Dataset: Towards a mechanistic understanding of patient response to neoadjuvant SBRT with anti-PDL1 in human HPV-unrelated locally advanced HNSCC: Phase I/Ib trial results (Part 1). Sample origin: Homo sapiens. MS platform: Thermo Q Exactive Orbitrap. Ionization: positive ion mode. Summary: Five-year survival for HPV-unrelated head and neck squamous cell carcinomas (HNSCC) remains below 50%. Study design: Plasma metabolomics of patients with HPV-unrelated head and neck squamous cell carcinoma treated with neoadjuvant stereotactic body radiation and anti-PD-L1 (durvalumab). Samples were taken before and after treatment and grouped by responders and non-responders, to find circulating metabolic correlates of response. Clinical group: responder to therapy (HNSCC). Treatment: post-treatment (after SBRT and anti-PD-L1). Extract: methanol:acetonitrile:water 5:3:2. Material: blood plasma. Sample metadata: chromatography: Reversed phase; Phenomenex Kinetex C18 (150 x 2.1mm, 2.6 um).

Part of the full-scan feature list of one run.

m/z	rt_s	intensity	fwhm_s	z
97.053	198	3.9e4	5	-
164.093	198	3.1e4	11	-
152.071	198	2.6e4	9	-
281.051	198	2.4e4	5	-
123.069	198	2.1e4	3	-
114.079	198	1.9e4	4	-
175.085	198	1.8e4	6	-
154.050	198	1.8e4	4	-
248.059	198	1.7e4	6	-
127.123	198	2.0e4	7	-
104.107	199	2.5e5	5	-
158.154	199	2.1e4	3	-
638.336	200	6.7e4	2	-
550.628	200	5.6e4	7	-
82.042	200	5.1e4	7	-
83.040	200	5.0e4	4	-
169.108	200	3.1e4	24	-
153.066	200	2.8e4	25	-
804.548	200	2.7e4	4	-
281.164	200	2.7e4	3	-
338.341	200	2.3e4	8	-
100.113	200	2.0e4	9	-
243.135	200	1.9e4	4	-
281.247	200	1.8e4	5	-
630.191	200	1.7e4	4	-
139.074	200	2.4e5	43	-
118.050	200	1.9e5	46	-
126.055	200	7.3e4	38	-
198.087	200	6.2e4	28	-
180.090	200	5.5e4	25	-
86.037	200	3.1e4	3	-
181.084	200	2.4e4	4	-
127.062	200	2.2e4	6	-
221.139	200	1.8e4	3	-
109.076	200	2.9e5	10	-
176.093	200	1.3e5	32	-
102.075	200	1.1e5	37	-
109.040	200	9.7e4	31	-
268.104	200	9.3e4	67	-
113.060	200	7.0e4	2	-
